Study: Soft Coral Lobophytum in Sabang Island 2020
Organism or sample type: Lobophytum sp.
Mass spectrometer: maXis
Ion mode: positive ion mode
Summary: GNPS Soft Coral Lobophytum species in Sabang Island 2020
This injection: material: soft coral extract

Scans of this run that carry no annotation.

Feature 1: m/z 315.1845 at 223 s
(105.0386, 69)
(107.0548, 57)
(119.0572, 100)
(131.0576, 57)
(133.0743, 61)
(143.0597, 52)
(145.0753, 62)
(147.0914, 66)
(157.0771, 69)
(161.0717, 66)
(163.0515, 62)
(171.0940, 62)
(181.0800, 57)
(197.1129, 51)

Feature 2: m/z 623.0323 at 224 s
(289.9304, 4)
(331.9434, 7)
(351.9509, 7)
(393.9633, 17)
(413.9713, 11)
(415.9659, 9)
(455.9830, 14)
(457.9802, 4)
(475.9895, 15)
(477.9865, 26)
(540.0042, 77)
(541.0077, 7)
(558.0153, 23)
(623.0321, 100)

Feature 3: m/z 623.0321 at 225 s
(331.9431, 7)
(351.9515, 6)
(353.9457, 4)
(393.9636, 16)
(413.9708, 9)
(415.9657, 9)
(455.9841, 14)
(457.9790, 5)
(475.9909, 17)
(477.9861, 28)
(540.0038, 73)
(541.0065, 9)
(558.0149, 25)
(623.0319, 100)

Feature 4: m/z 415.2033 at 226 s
(119.0556, 5)
(135.0535, 6)
(159.0924, 9)
(169.0781, 5)
(195.0966, 6)
(311.1879, 5)
(353.1631, 17)
(355.1800, 100)
(356.1811, 22)
(357.1938, 7)
(371.1722, 5)
(397.1884, 7)
(413.1841, 14)
(415.2014, 45)

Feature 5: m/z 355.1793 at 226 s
(105.0392, 5)
(107.0549, 8)
(117.0433, 5)
(119.0576, 6)
(137.0690, 5)
(145.0752, 6)
(159.0932, 5)
(181.0800, 6)
(183.0957, 4)
(193.0807, 4)
(195.0986, 11)
(209.1145, 6)
(353.1648, 6)
(355.1793, 100)

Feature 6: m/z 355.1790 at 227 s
(119.0574, 21)
(131.0582, 24)
(133.0750, 18)
(143.0595, 16)
(145.0768, 22)
(147.0558, 17)
(151.0496, 23)
(157.0768, 28)
(159.0954, 16)
(183.0950, 21)
(195.0968, 33)
(197.1134, 25)
(209.1157, 19)
(355.1783, 100)

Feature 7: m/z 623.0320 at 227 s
(289.9308, 4)
(331.9432, 9)
(351.9503, 6)
(393.9644, 18)
(413.9718, 11)
(415.9647, 10)
(455.9847, 13)
(457.9785, 5)
(475.9895, 15)
(477.9854, 30)
(540.0041, 79)
(541.0084, 9)
(558.0147, 26)
(623.0312, 100)

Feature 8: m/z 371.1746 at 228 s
(188.0234, 8)
(311.1501, 8)
(325.1305, 100)
(326.1334, 17)
(339.1473, 25)
(340.1501, 4)
(353.1622, 5)
(369.1917, 5)
(371.1756, 9)

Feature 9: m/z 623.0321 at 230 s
(289.9315, 6)
(331.9431, 7)
(351.9497, 6)
(393.9631, 14)
(413.9687, 9)
(415.9665, 11)
(455.9832, 12)
(475.9907, 13)
(477.9849, 27)
(540.0039, 73)
(541.0056, 9)
(558.0164, 24)
(623.0320, 100)

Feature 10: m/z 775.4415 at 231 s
(381.1969, 5)
(397.1914, 10)
(398.1961, 4)
(399.2073, 100)
(400.2107, 26)
(401.2188, 8)

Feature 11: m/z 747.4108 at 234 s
(325.1308, 13)
(353.1636, 7)
(369.1955, 15)
(370.1985, 3)
(371.1751, 30)
(372.1786, 7)
(381.1967, 3)
(399.2074, 100)
(400.2109, 27)
(401.2151, 4)

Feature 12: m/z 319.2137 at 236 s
(105.0388, 23)
(107.0556, 24)
(119.0561, 38)
(131.0590, 17)
(133.0740, 23)
(145.0755, 30)
(147.0922, 16)
(157.0777, 20)
(159.0934, 19)
(171.0941, 17)
(183.0959, 18)
(197.1129, 21)
(201.1082, 22)
(319.2125, 100)

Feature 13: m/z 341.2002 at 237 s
(131.0577, 12)
(143.0597, 9)
(145.0764, 13)
(155.0612, 14)
(157.0771, 10)
(169.0792, 17)
(171.0948, 9)
(183.0952, 13)
(185.1119, 8)
(197.1119, 20)
(263.1657, 11)
(281.1759, 10)
(339.1830, 58)
(341.1981, 100)

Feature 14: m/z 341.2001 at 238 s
(84.0473, 6)
(93.0376, 8)
(105.0381, 8)
(107.0550, 10)
(133.0745, 8)
(143.0616, 7)
(145.0774, 9)
(159.0920, 15)
(171.0945, 8)
(173.1108, 8)
(195.0979, 6)
(197.1115, 9)
(339.1826, 100)
(341.1982, 91)

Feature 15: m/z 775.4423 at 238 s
(381.1956, 3)
(397.1918, 5)
(399.2076, 100)
(400.2113, 25)
(401.2181, 12)
(403.2365, 3)
(457.2159, 4)

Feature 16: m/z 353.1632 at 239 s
(107.0560, 4)
(117.0400, 5)
(119.0567, 8)
(129.0413, 4)
(135.0540, 4)
(135.0892, 4)
(145.0749, 6)
(147.0555, 7)
(147.0908, 6)
(155.0607, 4)
(157.0791, 8)
(159.0945, 4)
(183.0950, 4)
(353.1632, 100)

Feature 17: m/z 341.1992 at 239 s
(105.0385, 7)
(107.0548, 7)
(119.0582, 5)
(133.0754, 5)
(157.0782, 7)
(159.0924, 7)
(169.0801, 10)
(173.1095, 5)
(183.0945, 7)
(195.0982, 6)
(197.1123, 6)
(263.1609, 5)
(339.1831, 30)
(341.1981, 100)

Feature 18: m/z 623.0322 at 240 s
(289.9291, 5)
(331.9431, 9)
(351.9503, 5)
(393.9630, 16)
(413.9716, 12)
(415.9668, 8)
(455.9820, 15)
(475.9898, 18)
(477.9871, 27)
(478.9832, 4)
(540.0043, 77)
(541.0063, 9)
(558.0156, 24)
(623.0320, 100)

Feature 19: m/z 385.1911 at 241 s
(149.0330, 18)
(149.0710, 13)
(161.0717, 11)
(219.0810, 41)
(269.1014, 10)
(283.1164, 11)
(298.1388, 18)
(315.1461, 12)
(353.1628, 95)
(354.1682, 20)
(367.1819, 15)
(369.1944, 17)
(383.1747, 17)
(385.1920, 100)

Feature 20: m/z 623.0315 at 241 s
(289.9295, 4)
(331.9446, 8)
(351.9527, 5)
(393.9634, 16)
(413.9700, 8)
(415.9666, 10)
(455.9839, 12)
(457.9794, 5)
(475.9902, 17)
(477.9844, 28)
(540.0036, 77)
(541.0085, 9)
(558.0160, 25)
(623.0319, 100)

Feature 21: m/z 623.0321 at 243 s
(290.9160, 4)
(331.9443, 9)
(351.9506, 6)
(393.9633, 17)
(413.9708, 10)
(415.9664, 10)
(455.9832, 14)
(457.9800, 6)
(475.9901, 18)
(477.9855, 30)
(540.0040, 84)
(541.0068, 11)
(558.0142, 28)
(623.0320, 100)

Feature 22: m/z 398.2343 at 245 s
(93.0369, 2)
(105.0392, 2)
(111.0505, 3)
(133.0755, 1)
(145.0762, 2)
(159.0933, 2)
(171.0935, 2)
(197.1112, 2)
(337.1676, 4)
(339.1827, 36)
(340.1859, 8)
(341.1971, 2)
(371.2124, 3)
(398.2346, 100)

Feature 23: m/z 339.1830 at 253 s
(95.0523, 4)
(105.0386, 4)
(107.0538, 5)
(119.0563, 4)
(134.0789, 3)
(147.0896, 3)
(157.0777, 4)
(159.0927, 4)
(171.0930, 3)
(197.1144, 5)
(201.1493, 3)
(301.2082, 3)
(337.1911, 3)
(339.1833, 100)

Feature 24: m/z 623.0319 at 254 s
(331.9442, 7)
(351.9530, 6)
(393.9628, 16)
(413.9702, 10)
(415.9668, 10)
(455.9824, 13)
(457.9797, 5)
(475.9900, 15)
(477.9852, 27)
(478.9865, 5)
(540.0034, 77)
(541.0078, 9)
(558.0140, 24)
(623.0322, 100)

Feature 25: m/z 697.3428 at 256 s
(137.0323, 4)
(339.1827, 30)
(353.1655, 4)
(369.1950, 4)
(385.1928, 4)
(397.1917, 18)
(399.2073, 3)
(485.2532, 8)
(486.2574, 4)
(526.3055, 3)
(535.2856, 12)
(536.2972, 4)
(695.3301, 4)
(697.3421, 100)

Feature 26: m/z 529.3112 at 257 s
(137.0337, 2)
(469.2888, 35)
(470.2923, 11)
(471.2949, 2)
(485.2539, 3)
(529.3116, 100)

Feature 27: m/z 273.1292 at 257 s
(81.0348, 8)
(98.9433, 10)
(107.0553, 9)
(109.0352, 8)
(135.0904, 13)
(137.0334, 100)
(138.0378, 11)
(169.0839, 8)
(175.0538, 8)
(212.9889, 8)
(225.1051, 22)
(229.0956, 8)
(234.1109, 23)
(243.1170, 9)

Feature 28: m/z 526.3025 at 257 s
(137.0336, 12)
(234.1107, 5)
(243.1172, 9)
(252.1231, 6)
(347.1812, 4)
(466.2787, 4)
(467.2435, 4)
(469.2890, 100)
(470.2924, 18)
(485.2542, 26)
(486.2574, 8)
(503.2650, 5)

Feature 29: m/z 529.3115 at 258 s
(137.0333, 2)
(349.1957, 1)
(469.2885, 36)
(470.2917, 11)
(471.2955, 2)
(485.2544, 2)
(527.2949, 1)
(529.3114, 100)

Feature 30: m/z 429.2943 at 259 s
(109.0710, 6)
(121.0731, 6)
(135.0910, 7)
(137.0334, 100)
(138.0364, 9)
(163.0518, 6)
(175.0536, 20)
(177.0685, 10)
(189.0707, 12)
(201.0716, 8)
(203.0879, 6)
(215.0882, 11)
(229.1049, 8)
(411.2823, 8)

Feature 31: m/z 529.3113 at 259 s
(349.1965, 2)
(467.2740, 1)
(469.2884, 37)
(470.2921, 11)
(471.2945, 2)
(527.2938, 4)
(529.3115, 100)

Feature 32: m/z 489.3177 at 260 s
(107.0553, 9)
(109.0707, 5)
(121.0726, 6)
(133.0746, 5)
(135.0902, 14)
(137.0336, 100)
(138.0370, 10)
(147.0923, 6)
(149.0354, 6)
(149.1077, 6)
(161.1094, 7)
(175.0536, 14)
(177.0685, 6)
(189.0703, 7)

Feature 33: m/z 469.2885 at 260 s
(119.0583, 2)
(128.1157, 3)
(133.0742, 2)
(137.0321, 10)
(175.0533, 4)
(177.0698, 4)
(185.0870, 2)
(189.0697, 2)
(194.1080, 6)
(243.1215, 3)
(333.2311, 7)
(334.2356, 3)
(467.2730, 10)
(469.2878, 100)

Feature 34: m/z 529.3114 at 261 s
(451.2799, 1)
(467.2713, 2)
(469.2888, 33)
(470.2917, 10)
(471.2958, 2)
(527.2967, 5)
(529.3116, 100)

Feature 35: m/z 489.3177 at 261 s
(107.0550, 7)
(109.0712, 5)
(121.0731, 7)
(133.0743, 5)
(135.0907, 15)
(137.0332, 100)
(138.0371, 8)
(149.0351, 6)
(149.1078, 5)
(175.0529, 13)
(177.0690, 5)
(189.0708, 6)
(201.0714, 5)
(215.0882, 5)

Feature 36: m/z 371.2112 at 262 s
(105.0388, 3)
(119.0552, 2)
(121.0748, 2)
(133.0737, 3)
(137.0352, 2)
(145.0755, 3)
(163.0531, 2)
(189.0710, 2)
(207.0957, 2)
(353.2011, 14)
(354.2039, 2)
(355.2202, 2)
(369.1951, 30)
(371.2113, 100)

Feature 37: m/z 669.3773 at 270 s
(339.1832, 6)
(353.1635, 100)
(354.1668, 23)
(355.1785, 38)
(356.1828, 6)

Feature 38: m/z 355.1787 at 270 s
(105.0396, 3)
(119.0577, 2)
(133.0733, 2)
(143.0607, 1)
(145.0755, 2)
(171.0939, 2)
(311.1562, 2)
(329.1695, 4)
(353.1636, 44)
(355.1786, 100)

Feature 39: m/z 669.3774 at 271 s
(339.1824, 5)
(353.1634, 100)
(354.1670, 23)
(355.1786, 39)
(356.1823, 7)
(357.1939, 5)

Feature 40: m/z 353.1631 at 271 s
(105.0380, 8)
(107.0543, 9)
(109.0723, 7)
(119.0553, 7)
(131.0590, 9)
(133.0741, 9)
(145.0752, 8)
(147.0911, 8)
(173.1087, 9)
(183.0945, 6)
(194.0789, 7)
(203.0827, 7)
(311.1604, 7)
(353.1623, 100)

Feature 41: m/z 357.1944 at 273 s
(93.0369, 8)
(105.0392, 9)
(107.0538, 8)
(119.0563, 9)
(131.0589, 9)
(133.0745, 11)
(143.0613, 12)
(145.0752, 11)
(147.0928, 13)
(157.0771, 11)
(169.0778, 9)
(183.0967, 8)
(355.1791, 100)
(357.1910, 42)

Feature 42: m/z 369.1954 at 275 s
(105.0372, 1)
(107.0538, 1)
(121.0719, 1)
(133.0739, 1)
(145.0754, 1)
(149.0721, 1)
(151.0870, 1)
(171.0978, 1)
(281.2429, 1)
(337.1731, 1)
(339.1812, 1)
(341.1630, 1)
(367.1674, 1)
(369.1952, 100)

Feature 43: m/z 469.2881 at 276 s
(367.2139, 9)
(395.2116, 18)
(396.2136, 8)
(467.2729, 100)
(469.2865, 86)

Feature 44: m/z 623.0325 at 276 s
(289.9304, 5)
(331.9435, 9)
(351.9493, 5)
(393.9633, 17)
(413.9724, 9)
(415.9662, 9)
(455.9826, 15)
(475.9893, 15)
(477.9858, 31)
(478.9868, 4)
(540.0043, 79)
(541.0055, 8)
(558.0144, 24)
(623.0317, 100)

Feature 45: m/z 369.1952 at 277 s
(79.0198, 3)
(105.0386, 4)
(107.0539, 4)
(119.0568, 5)
(131.0584, 3)
(133.0742, 5)
(145.0761, 3)
(149.0706, 3)
(169.0798, 4)
(171.0945, 3)
(353.1935, 4)
(355.1487, 3)
(367.1800, 3)
(369.1953, 100)

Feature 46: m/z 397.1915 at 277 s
(105.0382, 7)
(131.0592, 11)
(133.0741, 10)
(143.0615, 7)
(145.0771, 8)
(147.0910, 7)
(157.0775, 7)
(319.1581, 7)
(337.1668, 10)
(339.1835, 100)
(340.1837, 9)
(373.1651, 10)
(379.1812, 12)
(397.1903, 22)

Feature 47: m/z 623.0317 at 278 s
(289.9319, 5)
(331.9433, 8)
(351.9522, 6)
(393.9648, 18)
(413.9713, 10)
(415.9663, 11)
(455.9830, 13)
(457.9808, 4)
(475.9896, 16)
(477.9860, 30)
(540.0038, 73)
(541.0062, 10)
(558.0150, 23)
(623.0319, 100)

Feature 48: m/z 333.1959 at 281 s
(107.0554, 7)
(109.0712, 8)
(135.0535, 6)
(137.0699, 11)
(149.0717, 16)
(165.0682, 100)
(166.0718, 10)
(175.0900, 6)
(177.0692, 13)
(189.0707, 13)
(191.0859, 7)
(203.0876, 35)
(205.1030, 9)
(283.1566, 8)

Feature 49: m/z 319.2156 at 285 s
(105.0392, 89)
(107.0549, 80)
(119.0571, 85)
(131.0587, 71)
(133.0744, 89)
(143.0595, 98)
(145.0762, 95)
(147.0921, 100)
(157.0771, 80)
(159.0925, 83)
(163.0884, 81)
(171.0950, 68)
(185.1110, 66)
(301.2039, 73)

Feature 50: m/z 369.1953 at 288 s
(100.9398, 4)
(105.0398, 4)
(107.0540, 4)
(121.0716, 6)
(143.0590, 5)
(145.0754, 7)
(157.0757, 5)
(165.0673, 4)
(169.0785, 4)
(171.0906, 5)
(173.1084, 4)
(187.0913, 3)
(367.1798, 51)
(369.1952, 100)

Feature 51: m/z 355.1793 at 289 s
(95.0533, 4)
(105.0389, 4)
(107.0553, 4)
(121.0725, 3)
(123.0530, 4)
(131.0588, 3)
(143.0624, 3)
(145.0777, 3)
(157.0788, 4)
(167.1190, 5)
(169.0782, 3)
(171.0935, 4)
(197.1117, 5)
(355.1790, 100)

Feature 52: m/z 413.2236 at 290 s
(119.0569, 4)
(121.0716, 4)
(137.0344, 4)
(159.0919, 5)
(173.1108, 5)
(197.1118, 4)
(215.1239, 5)
(321.1741, 4)
(353.1638, 82)
(354.1677, 18)
(355.1776, 13)
(381.1953, 6)
(396.2181, 4)
(413.2221, 100)

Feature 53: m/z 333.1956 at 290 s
(95.0168, 37)
(105.0390, 72)
(107.0551, 80)
(109.0704, 57)
(119.0575, 52)
(121.0732, 40)
(133.0733, 49)
(135.0544, 67)
(145.0753, 59)
(149.0727, 44)
(151.0874, 40)
(159.0931, 48)
(161.0703, 44)
(165.0682, 100)

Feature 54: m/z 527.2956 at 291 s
(467.2726, 34)
(468.2762, 10)
(469.2788, 2)
(527.2956, 100)

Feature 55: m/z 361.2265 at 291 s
(105.0393, 16)
(107.0556, 21)
(119.0554, 20)
(133.0731, 18)
(143.0592, 17)
(145.0754, 21)
(147.0903, 13)
(157.0774, 21)
(159.0927, 22)
(171.0951, 15)
(199.1289, 13)
(255.1949, 25)
(301.2024, 52)
(361.2266, 100)

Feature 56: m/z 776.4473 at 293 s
(242.1091, 16)
(251.1151, 9)
(272.1222, 19)
(281.1271, 13)
(347.1806, 33)
(464.2648, 34)
(464.7657, 22)
(494.2755, 36)
(494.7777, 25)
(495.2788, 11)
(524.2868, 100)
(524.7888, 69)
(525.2905, 26)
(543.2610, 16)

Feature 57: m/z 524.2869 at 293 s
(137.0333, 3)
(233.1024, 5)
(242.1084, 12)
(251.1144, 3)
(347.1808, 12)
(467.2728, 100)
(468.2766, 17)

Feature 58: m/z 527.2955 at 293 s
(242.1083, 1)
(347.1805, 1)
(467.2728, 37)
(468.2762, 11)
(469.2799, 2)
(527.2957, 100)

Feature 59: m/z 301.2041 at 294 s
(93.0373, 44)
(105.0384, 73)
(107.0552, 65)
(119.0566, 73)
(121.0723, 43)
(131.0584, 69)
(133.0745, 75)
(143.0596, 49)
(145.0760, 99)
(147.0923, 52)
(157.0778, 69)
(159.0923, 100)
(173.1109, 52)
(185.1105, 47)

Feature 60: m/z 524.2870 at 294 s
(347.1786, 3)
(467.2731, 100)
(468.2758, 18)

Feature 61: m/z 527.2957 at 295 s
(467.2726, 34)
(468.2758, 11)
(469.2818, 2)
(527.2955, 100)

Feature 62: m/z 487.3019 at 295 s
(107.0548, 27)
(109.0709, 17)
(119.0565, 18)
(121.0725, 19)
(133.0740, 33)
(135.0902, 50)
(137.0335, 100)
(147.0912, 21)
(149.1076, 16)
(161.1093, 15)
(163.0155, 19)
(165.0312, 21)
(175.0534, 20)
(189.0699, 15)

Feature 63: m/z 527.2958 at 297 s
(467.2727, 33)
(468.2759, 11)
(469.2800, 2)
(525.2806, 2)
(527.2954, 100)

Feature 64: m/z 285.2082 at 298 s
(93.0370, 64)
(105.0390, 95)
(107.0549, 69)
(119.0569, 88)
(131.0588, 65)
(133.0741, 83)
(145.0752, 99)
(147.0927, 68)
(159.0935, 100)
(171.0943, 75)
(173.1105, 82)
(185.1112, 61)
(213.1465, 62)
(269.2124, 82)

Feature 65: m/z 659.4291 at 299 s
(325.2036, 8)
(327.2182, 17)
(328.2224, 4)
(339.1845, 13)
(340.1848, 5)
(341.1989, 100)
(342.2026, 24)
(343.2143, 22)
(344.2186, 5)
(355.1784, 15)
(356.1813, 4)
(357.1942, 3)
(359.2119, 3)
(657.3835, 4)

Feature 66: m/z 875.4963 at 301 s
(339.1848, 7)
(503.2385, 13)
(504.2433, 4)
(527.2946, 32)
(528.3000, 16)
(529.3008, 4)
(541.2737, 11)
(559.2891, 14)
(560.2850, 4)
(631.3229, 21)
(632.3273, 7)
(857.4880, 14)
(858.4899, 10)
(875.4968, 100)

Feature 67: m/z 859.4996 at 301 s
(483.2682, 4)
(484.2708, 2)
(527.2971, 18)
(528.2994, 8)
(529.3051, 3)
(541.2748, 5)
(542.2759, 3)
(543.2914, 20)
(544.2955, 8)
(545.3039, 3)
(799.4801, 4)
(841.4844, 2)
(857.4875, 15)
(859.5003, 100)

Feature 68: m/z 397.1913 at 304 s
(293.1750, 1)
(327.2184, 4)
(337.1672, 37)
(338.1722, 7)
(339.1811, 2)
(397.1915, 100)

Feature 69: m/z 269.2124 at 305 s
(105.0390, 40)
(119.0576, 35)
(143.0593, 39)
(145.0760, 45)
(147.0904, 37)
(157.0771, 77)
(159.0930, 41)
(171.0947, 74)
(173.1106, 49)
(185.1121, 52)
(199.1288, 60)
(213.1450, 68)
(227.1617, 36)
(269.2125, 100)

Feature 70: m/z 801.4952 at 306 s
(339.1844, 1)
(383.2141, 1)
(467.2730, 1)
(468.2755, 1)
(483.2709, 2)
(484.2692, 1)
(485.2848, 17)
(486.2882, 7)
(487.2911, 2)
(757.5011, 1)
(783.4805, 1)
(784.4828, 1)
(799.4807, 6)
(801.4949, 100)

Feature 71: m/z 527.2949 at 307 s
(467.2724, 100)
(468.2760, 30)
(469.2800, 5)
(525.2796, 5)
(527.2953, 14)

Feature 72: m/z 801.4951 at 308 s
(339.1839, 1)
(467.2732, 1)
(483.2674, 1)
(485.2845, 18)
(486.2879, 6)
(487.2906, 1)
(783.4796, 1)
(799.4776, 2)
(801.4949, 100)

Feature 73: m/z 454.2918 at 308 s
(94.0048, 3)
(152.0434, 10)
(178.1111, 11)
(191.1218, 5)
(236.1457, 5)
(319.2501, 9)
(374.2960, 4)
(390.2918, 100)
(391.2932, 31)
(392.3016, 3)
(439.2657, 4)
(454.2909, 66)

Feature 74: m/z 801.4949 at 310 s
(339.1835, 1)
(467.2708, 1)
(468.2795, 1)
(483.2705, 1)
(485.2839, 24)
(486.2871, 8)
(487.2910, 1)
(783.4848, 1)
(799.4784, 2)
(801.4948, 100)

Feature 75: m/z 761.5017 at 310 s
(135.0904, 25)
(137.0332, 27)
(153.1028, 23)
(175.0539, 39)
(385.1924, 21)
(385.2250, 29)
(387.2053, 21)
(387.2404, 15)
(397.1916, 100)
(398.1939, 28)
(409.2675, 18)
(433.2325, 13)
(451.2442, 13)
(707.4716, 16)

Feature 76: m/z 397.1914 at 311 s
(293.1760, 1)
(327.2202, 1)
(337.1672, 22)
(338.1709, 5)
(339.1799, 2)
(355.1790, 2)
(397.1916, 100)

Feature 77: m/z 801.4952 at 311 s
(339.1825, 2)
(467.2725, 3)
(468.2798, 3)
(483.2686, 2)
(485.2843, 40)
(486.2878, 12)
(487.2923, 2)
(783.4807, 2)
(784.4885, 2)
(799.4800, 6)
(801.4946, 100)

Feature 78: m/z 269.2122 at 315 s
(119.0565, 40)
(133.0737, 41)
(143.0605, 56)
(145.0754, 56)
(147.0925, 44)
(157.0769, 100)
(159.0927, 53)
(171.0940, 73)
(173.1091, 40)
(185.1115, 76)
(199.1286, 70)
(213.1454, 77)
(227.1634, 44)
(269.2122, 80)

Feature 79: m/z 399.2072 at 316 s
(107.0560, 1)
(135.0525, 1)
(159.0925, 1)
(256.2495, 1)
(337.1676, 2)
(338.1685, 1)
(339.1827, 2)
(340.2753, 1)
(341.1982, 3)
(397.1905, 4)
(399.2073, 100)

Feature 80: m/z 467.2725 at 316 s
(126.0375, 1)
(137.0334, 1)
(194.1077, 7)
(195.1118, 1)
(262.1758, 2)
(263.1804, 1)
(319.2137, 13)
(320.2167, 3)
(331.2136, 1)
(339.1847, 1)
(465.2573, 1)
(467.2726, 100)

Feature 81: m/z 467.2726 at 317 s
(126.0375, 1)
(137.0331, 1)
(171.0186, 1)
(194.1077, 7)
(195.1127, 1)
(203.1211, 1)
(262.1761, 3)
(263.1771, 1)
(319.2136, 14)
(320.2156, 3)
(331.2115, 1)
(465.2588, 1)
(467.2723, 100)

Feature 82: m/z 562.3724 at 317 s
(104.0762, 63)
(105.0799, 4)
(132.0748, 23)
(133.0778, 2)
(178.0857, 8)
(562.3721, 100)

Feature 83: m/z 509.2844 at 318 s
(137.0339, 5)
(151.0121, 3)
(234.1069, 4)
(359.2100, 4)
(371.1836, 3)
(373.2270, 12)
(374.2276, 2)
(395.2102, 3)
(447.2466, 5)
(449.2615, 33)
(450.2624, 10)
(451.2765, 8)
(507.2685, 16)
(509.2832, 100)

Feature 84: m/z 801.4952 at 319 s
(339.1838, 2)
(483.2679, 1)
(485.2839, 25)
(486.2879, 8)
(487.2920, 1)
(783.4825, 1)
(799.4791, 2)
(801.4951, 100)

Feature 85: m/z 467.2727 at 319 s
(95.0546, 1)
(121.0723, 1)
(126.0375, 1)
(137.0334, 2)
(175.0535, 1)
(194.1072, 7)
(195.1129, 1)
(203.1216, 1)
(262.1757, 3)
(319.2130, 12)
(320.2188, 3)
(331.2138, 1)
(465.2589, 4)
(467.2729, 100)

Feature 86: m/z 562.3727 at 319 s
(104.0762, 60)
(105.0786, 4)
(132.0751, 20)
(178.0859, 8)
(242.1089, 5)
(251.1128, 4)
(252.1260, 2)
(260.1205, 3)
(347.1784, 2)
(365.1904, 3)
(400.2194, 5)
(400.7182, 3)
(409.2253, 5)
(562.3718, 100)

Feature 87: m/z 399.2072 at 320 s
(121.0718, 1)
(337.1675, 2)
(339.1831, 25)
(340.1865, 5)
(341.1903, 1)
(397.1905, 7)
(399.2071, 100)

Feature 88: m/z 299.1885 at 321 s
(105.0392, 35)
(119.0570, 39)
(131.0583, 46)
(143.0592, 44)
(145.0760, 59)
(155.0615, 56)
(157.0773, 52)
(159.0936, 43)
(169.0784, 58)
(183.0954, 62)
(197.1129, 81)
(211.1293, 36)
(253.1806, 100)
(299.1899, 44)

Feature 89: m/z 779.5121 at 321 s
(175.0534, 6)
(339.1841, 3)
(399.2076, 100)
(400.2110, 87)
(401.2141, 17)

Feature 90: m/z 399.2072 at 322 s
(339.1837, 27)
(340.1868, 5)
(341.1902, 1)
(397.1909, 1)
(399.2071, 100)

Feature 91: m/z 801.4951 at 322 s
(339.1836, 2)
(468.2797, 1)
(485.2844, 27)
(486.2873, 8)
(487.2901, 1)
(783.4849, 2)
(784.4894, 1)
(801.4950, 100)
